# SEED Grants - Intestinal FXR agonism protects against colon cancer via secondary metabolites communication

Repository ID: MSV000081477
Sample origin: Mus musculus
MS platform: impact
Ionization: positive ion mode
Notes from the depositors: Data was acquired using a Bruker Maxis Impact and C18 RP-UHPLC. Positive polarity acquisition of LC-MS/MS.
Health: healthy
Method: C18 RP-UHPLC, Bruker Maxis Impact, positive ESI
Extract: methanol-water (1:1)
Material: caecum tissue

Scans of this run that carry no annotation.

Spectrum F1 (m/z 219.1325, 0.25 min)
  84.081   106
  90.979   47
  96.081   63
  103.038   47
  104.108   1000
  104.135   76
  108.046   162
  122.100   64
  125.072   50
  132.004   48
  147.064   58
  159.065   43
  162.111   278
  177.059   133
  178.068   45
  190.986   47
  199.986   54
  202.103   56

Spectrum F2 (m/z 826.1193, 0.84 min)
  188.070   265
  189.072   32
  205.097   92
  622.027   1000
  623.033   139

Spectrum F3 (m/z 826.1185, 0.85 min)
  146.062   34
  188.070   300
  189.075   33
  205.096   79
  622.029   1000
  623.031   143

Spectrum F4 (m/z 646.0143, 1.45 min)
  145.092   58
  205.134   67
  237.004   75
  251.993   62
  312.009   58
  342.988   60
  362.125   67
  390.909   54
  448.113   63
  468.080   55
  482.970   70
  590.198   130
  644.009   1000

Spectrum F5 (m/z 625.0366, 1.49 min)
  393.970   35
  413.976   33
  475.993   34
  477.988   52
  540.005   138
  541.008   43
  558.015   50
  622.029   1000
  623.032   348

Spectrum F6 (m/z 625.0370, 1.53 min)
  393.970   37
  475.995   36
  477.988   60
  540.006   161
  541.008   37
  558.018   42
  622.029   1000
  623.032   377

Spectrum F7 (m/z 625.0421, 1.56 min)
  393.969   46
  455.987   33
  475.994   31
  477.989   59
  540.007   142
  541.011   36
  558.017   50
  622.029   1000
  623.031   333

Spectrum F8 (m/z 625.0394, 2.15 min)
  393.971   37
  455.988   32
  475.994   36
  477.990   66
  540.006   141
  541.011   34
  558.017   54
  622.028   1000
  623.032   347

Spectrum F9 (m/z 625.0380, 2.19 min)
  393.970   37
  475.993   36
  477.990   71
  540.005   142
  541.008   40
  558.016   49
  622.028   1000
  623.032   385

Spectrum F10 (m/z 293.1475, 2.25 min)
  94.070   58
  95.089   57
  119.054   73
  132.083   48
  177.104   48
  184.112   64
  185.007   84
  187.123   53
  188.129   49
  196.072   50
  201.109   77
  202.118   55
  205.064   51
  213.131   48
  214.108   115
  216.123   271
  217.128   53
  227.086   59
  229.132   346
  230.092   62
  230.131   83
  247.138   129
  247.188   49
  257.127   53
  260.114   68
  275.138   1000
  276.143   188

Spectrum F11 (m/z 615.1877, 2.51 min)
  108.042   35
  166.058   36
  243.127   48
  245.116   35
  279.089   93
  301.072   107
  302.068   72
  323.011   48
  331.108   38
  332.083   40
  335.077   31
  336.063   32
  337.104   1000
  338.108   219
  338.184   31
  339.153   43
  344.136   40
  354.073   35
  407.054   35
  454.045   38
  477.069   39
  480.977   32
  487.230   37
  501.118   35
  513.264   42
  532.065   39
  570.083   44
  613.254   43

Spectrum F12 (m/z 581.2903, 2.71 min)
  85.080   39
  102.090   73
  104.075   35
  118.064   33
  126.055   31
  128.107   48
  147.077   46
  150.059   44
  152.039   42
  155.036   38
  199.108   33
  205.078   34
  207.101   37
  213.037   32
  246.176   32
  248.017   32
  301.075   74
  301.127   41
  312.146   35
  336.027   34
  337.158   38
  362.123   33
  393.652   32
  433.152   33
  501.335   1000
  502.337   390
  503.338   101
  581.296   216

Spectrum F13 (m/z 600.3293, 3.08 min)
  84.047   68
  86.095   89
  102.057   84
  129.102   176
  159.111   1000
  160.117   158
  185.163   397
  187.106   640
  199.106   139
  201.123   110
  227.106   201
  229.119   159
  258.146   119
  272.158   85
  276.150   167
  284.125   445
  285.123   112
  300.154   84
  300.194   231
  338.132   191
  369.213   145
  389.233   87
  395.153   164
  397.205   145
  446.262   129
  480.244   107
  508.234   118
  526.238   96

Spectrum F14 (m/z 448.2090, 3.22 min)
  148.076   123
  149.082   104
  166.084   126
  167.094   67
  174.089   66
  193.096   688
  194.100   93
  215.118   67
  237.169   67
  243.108   86
  243.138   61
  261.125   328
  262.119   72
  277.117   106
  279.084   70
  279.131   396
  287.099   76
  291.169   69
  301.062   85
  306.123   179
  307.129   111
  308.130   91
  319.161   155
  323.125   305
  324.131   1000
  325.133   203
  430.197   89
  448.211   270

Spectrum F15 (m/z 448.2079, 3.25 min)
  148.072   58
  148.090   55
  166.087   141
  175.084   73
  178.083   66
  193.096   769
  194.101   109
  196.092   62
  215.117   128
  228.127   66
  243.111   174
  261.124   162
  262.121   98
  264.172   56
  277.117   92
  279.132   556
  280.135   112
  291.176   68
  301.153   108
  305.112   143
  306.118   195
  307.130   149
  319.169   86
  323.122   229
  324.132   1000
  325.136   118
  326.134   56
  448.205   361

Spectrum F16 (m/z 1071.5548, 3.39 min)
  187.106   154
  209.092   74
  227.105   91
  284.121   205
  298.139   62
  300.196   334
  318.165   87
  351.128   66
  369.210   82
  397.212   191
  399.257   78
  416.223   65
  508.238   101
  509.238   77
  528.310   213
  544.262   1000
  545.266   212
  546.248   67
  584.774   65
  612.374   61
  625.322   71
  673.307   126
  674.311   95
  772.388   81
  896.574   62
  906.493   75
  925.501   69
  1071.559   458

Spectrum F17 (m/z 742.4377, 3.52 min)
  141.103   85
  168.064   69
  169.095   233
  187.142   128
  197.130   133
  215.138   74
  230.114   74
  231.096   95
  300.191   1000
  301.192   185
  326.169   718
  327.168   95
  330.165   105
  344.183   320
  348.180   57
  441.234   66
  443.244   59
  444.255   83
  504.238   83
  528.290   58
  530.160   71
  540.234   60
  557.287   69
  597.874   74
  608.824   68
  622.019   76
  679.242   80
  705.836   58

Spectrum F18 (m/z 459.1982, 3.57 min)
  166.086   1000
  167.090   179
  274.092   414
  275.098   42
  316.109   34
  334.112   38
  399.178   59

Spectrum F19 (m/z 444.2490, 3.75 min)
  97.076   44
  124.046   39
  130.166   43
  151.072   41
  155.090   66
  180.102   1000
  181.104   146
  182.104   54
  204.104   67
  206.118   335
  207.122   67
  208.132   39
  209.105   39
  214.069   43
  215.151   42
  223.111   39
  249.072   37
  276.167   60
  301.151   97
  318.156   294
  319.166   340
  320.172   43
  349.215   55
  352.161   41
  382.215   50
  400.264   40
  415.140   38
  444.248   482

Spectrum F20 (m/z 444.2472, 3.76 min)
  126.091   110
  139.054   71
  145.094   86
  147.103   85
  178.089   117
  180.100   539
  186.088   83
  204.100   166
  205.111   190
  206.116   825
  207.121   120
  220.133   76
  225.162   105
  231.107   76
  233.158   71
  269.192   77
  271.203   77
  274.170   101
  275.177   249
  276.175   69
  318.157   474
  319.164   618
  320.114   73
  320.163   148
  353.241   121
  400.266   67
  441.239   72
  444.248   1000

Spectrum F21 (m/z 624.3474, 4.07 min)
  455.986   30
  475.993   33
  477.989   53
  540.005   138
  558.015   49
  622.029   1000

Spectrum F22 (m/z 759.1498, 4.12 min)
  110.075   90
  303.137   84
  318.172   77
  325.125   84
  337.129   113
  441.174   84
  469.252   83
  482.237   82
  490.346   83
  505.135   78
  548.148   101
  564.157   102
  565.160   90
  590.162   82
  593.147   202
  594.163   142
  595.110   146
  596.115   130
  622.027   120
  625.218   87
  631.290   139
  641.145   87
  670.098   174
  672.112   101
  713.138   207
  714.134   121
  757.147   170
  759.148   1000

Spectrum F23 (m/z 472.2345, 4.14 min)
  93.080   36
  165.125   35
  175.031   31
  181.086   66
  182.094   143
  183.101   1000
  184.105   105
  254.073   34
  257.131   34
  299.779   38
  339.229   44
  390.228   33
  406.178   34
  440.266   33
  470.302   39

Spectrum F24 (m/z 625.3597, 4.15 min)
  393.970   37
  477.987   42
  540.006   137
  541.007   33
  558.020   36
  622.028   1000
  623.032   315

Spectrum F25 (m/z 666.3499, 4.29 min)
  150.090   68
  204.101   42
  205.102   44
  273.155   77
  275.170   59
  293.186   40
  301.151   45
  303.169   43
  317.163   40
  327.169   42
  344.172   53
  372.195   53
  373.203   63
  398.172   40
  416.180   66
  417.187   37
  418.195   35
  425.255   235
  426.260   53
  469.243   109
  497.277   45
  498.278   42
  542.264   35
  593.339   40
  622.027   65
  622.356   135
  623.365   36
  666.351   1000

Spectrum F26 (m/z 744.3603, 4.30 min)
  166.086   339
  268.081   45
  309.083   60
  310.094   60
  311.103   60
  327.097   593
  328.103   141
  329.113   132
  392.161   163
  393.162   49
  394.176   77
  395.190   41
  416.165   50
  434.171   306
  435.176   87
  436.184   123
  452.180   232
  453.184   60
  454.197   97
  494.192   182
  495.196   263
  545.232   52
  547.257   156
  548.264   117
  603.276   49
  619.271   73
  742.344   962
  744.357   1000

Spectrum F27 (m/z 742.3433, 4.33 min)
  130.072   71
  136.041   65
  137.076   81
  166.087   166
  180.102   80
  273.158   93
  301.161   86
  309.085   95
  327.099   627
  328.100   101
  343.164   72
  365.203   73
  377.197   65
  434.174   204
  452.185   178
  453.181   133
  469.250   126
  494.192   346
  495.198   175
  496.204   143
  545.235   141
  570.308   72
  669.289   71
  738.390   85
  739.308   65
  739.374   323
  740.381   150
  742.344   1000

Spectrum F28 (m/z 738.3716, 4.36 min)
  148.075   76
  166.086   69
  177.056   65
  221.097   62
  232.099   75
  275.175   93
  293.187   100
  305.119   59
  321.113   91
  322.108   72
  411.160   72
  445.229   63
  446.223   72
  468.260   71
  491.226   56
  497.275   189
  541.271   67
  570.317   80
  593.344   152
  594.344   93
  614.292   122
  622.031   56
  694.387   73
  720.354   89
  722.414   78
  735.393   91
  736.368   59
  738.370   1000

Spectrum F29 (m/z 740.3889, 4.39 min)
  150.089   74
  250.107   54
  258.161   48
  275.177   161
  279.135   35
  293.188   95
  306.102   38
  321.107   40
  323.126   113
  324.103   47
  343.163   37
  345.185   50
  346.181   40
  429.178   40
  448.203   60
  468.245   38
  469.251   40
  470.268   52
  595.347   74
  597.281   70
  622.019   33
  696.392   121
  697.402   42
  722.383   57
  723.389   58
  738.311   91
  738.371   71
  740.385   1000

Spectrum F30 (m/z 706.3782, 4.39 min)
  271.139   125
  299.138   82
  321.142   86
  343.169   413
  344.168   271
  358.163   81
  370.174   145
  412.215   106
  454.235   146
  458.219   99
  459.234   156
  466.232   141
  468.250   221
  469.252   105
  470.262   116
  517.230   82
  533.272   86
  563.277   92
  564.294   121
  582.304   89
  591.314   173
  593.329   355
  662.390   267
  663.392   85
  664.407   127
  691.336   116
  704.367   102
  706.380   1000

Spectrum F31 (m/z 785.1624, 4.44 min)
  403.245   1000
  404.248   311
  405.252   60
  421.256   33
  422.272   30
  785.160   113

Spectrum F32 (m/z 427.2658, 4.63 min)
  105.072   93
  131.084   104
  143.086   81
  147.114   128
  157.095   92
  159.117   156
  161.130   156
  173.133   81
  174.132   89
  175.148   108
  177.124   91
  183.114   156
  234.153   83
  254.190   72
  259.165   84
  261.182   75
  286.050   99
  289.214   100
  319.237   84
  337.249   87
  353.247   109
  355.261   873
  356.267   196
  364.206   102
  371.252   159
  372.254   135
  373.275   155
  427.265   1000

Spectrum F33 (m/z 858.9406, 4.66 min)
  86.099   64
  136.077   143
  200.139   78
  239.110   82
  261.162   81
  299.174   75
  316.109   65
  323.154   66
  355.257   105
  368.195   72
  431.271   130
  432.294   87
  447.271   1000
  448.273   565
  449.278   94
  450.226   69
  453.248   76
  465.265   68
  482.272   92
  571.319   89
  619.310   74
  728.779   88
  838.457   81
  838.692   118
  838.948   104
  853.456   63
  855.516   93
  856.533   63

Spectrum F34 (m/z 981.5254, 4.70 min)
  110.073   343
  120.083   119
  136.077   119
  143.116   311
  147.114   127
  169.095   142
  171.112   1000
  172.110   128
  183.149   170
  200.139   136
  239.183   138
  244.161   172
  268.164   185
  284.198   331
  358.215   155
  472.245   199
  571.316   138
  697.343   136
  770.455   206
  795.913   115
  868.466   190
  906.481   130
  910.220   112
  910.729   150
  938.770   127
  940.005   114
  943.511   140
  981.525   589

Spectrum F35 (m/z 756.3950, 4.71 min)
  110.072   83
  120.078   98
  136.079   193
  171.114   86
  268.132   381
  269.138   108
  270.147   85
  273.162   178
  275.176   122
  280.133   227
  293.184   100
  301.155   119
  343.163   367
  344.171   191
  345.179   120
  358.176   82
  466.235   92
  468.247   154
  469.250   155
  515.299   219
  593.333   275
  594.342   92
  613.299   117
  614.307   80
  622.026   107
  712.403   121
  754.381   137
  756.398   1000

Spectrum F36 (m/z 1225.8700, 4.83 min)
  337.251   78
  355.262   829
  356.268   172
  373.273   1000
  374.276   212
  375.284   34
  391.285   156
  392.293   34
  431.275   77
  432.279   50
  817.590   43

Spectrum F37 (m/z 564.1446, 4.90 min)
  446.118   50
  447.119   19
  503.136   32
  505.132   544
  506.134   165
  507.133   29
  562.149   50
  564.144   1000

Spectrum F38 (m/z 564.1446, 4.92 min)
  446.120   55
  503.137   48
  505.132   654
  506.135   226
  507.138   35
  562.146   57
  564.145   1000

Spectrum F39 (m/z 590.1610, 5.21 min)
  472.134   21
  529.147   25
  531.147   452
  532.150   135
  533.155   27
  588.164   67
  590.160   1000

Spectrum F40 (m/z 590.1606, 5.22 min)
  472.133   43
  529.153   27
  531.147   523
  532.150   173
  533.153   34
  588.166   55
  590.160   1000

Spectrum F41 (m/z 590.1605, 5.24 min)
  472.133   40
  529.152   40
  531.147   563
  532.150   186
  533.151   33
  588.164   57
  590.160   1000

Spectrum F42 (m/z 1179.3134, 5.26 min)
  86.097   47
  120.084   51
  201.090   40
  204.087   56
  220.075   47
  231.108   39
  249.157   37
  253.186   38
  264.130   38
  285.125   40
  409.155   106
  472.225   44
  517.139   39
  534.134   61
  545.164   168
  546.167   78
  571.153   42
  572.141   45
  587.147   77
  589.152   1000
  590.159   812
  590.497   48
  591.165   125
  882.964   45
  1161.310   43
  1162.294   52
  1177.310   58
  1179.314   632

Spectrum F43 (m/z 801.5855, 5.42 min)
  110.072   66
  129.106   106
  136.077   95
  159.088   52
  165.097   53
  183.150   67
  201.124   53
  223.153   57
  226.116   56
  335.235   65
  343.259   90
  353.250   81
  355.264   1000
  356.268   150
  357.276   116
  358.289   87
  371.258   76
  373.268   303
  374.277   86
  391.289   55
  409.162   151
  409.295   66
  410.168   56
  410.254   57
  411.143   109
  411.261   59
  413.265   462
  414.272   108

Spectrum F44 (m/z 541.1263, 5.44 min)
  143.055   23
  169.101   20
  231.044   20
  360.170   27
  389.107   22
  403.868   21
  423.095   19
  424.098   26
  424.126   21
  428.112   23
  438.124   23
  440.091   20
  448.209   23
  452.098   30
  454.084   75
  456.105   20
  459.100   22
  467.115   23
  469.097   19
  480.090   19
  482.116   111
  483.127   43
  484.110   49
  485.116   20
  513.126   38
  539.116   42
  539.345   18
  541.123   1000

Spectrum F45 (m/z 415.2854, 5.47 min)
  105.068   407
  107.088   811
  109.105   503
  119.086   862
  121.101   387
  133.102   843
  135.115   626
  143.088   415
  145.100   948
  147.115   912
  151.036   387
  159.122   500
  161.135   1000
  163.145   508
  177.125   503
  187.148   470
  201.162   602
  201.923   464
  202.159   379
  211.143   379
  215.178   461
  247.175   418
  251.178   445
  337.248   360
  369.279   472
  379.256   489
  398.311   621
  413.264   772

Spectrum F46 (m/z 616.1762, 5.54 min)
  498.150   31
  555.168   28
  557.162   431
  558.166   147
  559.168   27
  614.179   56
  616.175   1000

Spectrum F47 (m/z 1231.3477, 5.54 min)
  120.080   43
  498.154   47
  571.182   207
  572.180   75
  597.158   34
  613.172   71
  614.180   37
  615.168   1000
  616.172   618
  617.177   133
  618.175   40
  1213.327   33
  1229.346   32
  1231.345   513

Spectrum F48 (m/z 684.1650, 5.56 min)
  382.218   46
  498.147   163
  499.156   56
  519.142   76
  521.138   771
  522.142   211
  535.150   64
  539.145   136
  540.153   72
  579.146   88
  580.147   42
  582.173   49
  594.167   524
  595.175   311
  612.179   188
  613.175   82
  616.172   99
  622.035   189
  626.158   180
  627.161   61
  628.172   46
  638.154   190
  639.175   82
  640.179   49
  654.168   104
  656.171   1000
  657.170   586
  658.175   114

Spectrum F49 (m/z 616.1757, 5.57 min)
  498.150   30
  555.167   30
  557.163   469
  558.165   170
  559.168   30
  614.181   58
  616.176   1000

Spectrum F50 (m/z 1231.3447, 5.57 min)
  498.147   34
  571.179   179
  572.182   93
  613.173   63
  614.180   44
  615.168   1000
  616.172   504
  617.178   159
  1229.353   54
  1231.348   487

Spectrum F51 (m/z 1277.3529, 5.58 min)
  498.156   57
  571.176   229
  572.180   89
  573.177   31
  597.164   40
  613.173   43
  615.169   1000
  616.175   482
  617.177   171
  618.180   42
  1229.356   89
  1230.357   60
  1231.346   694
  1232.346   478
  1233.352   217
  1234.345   33
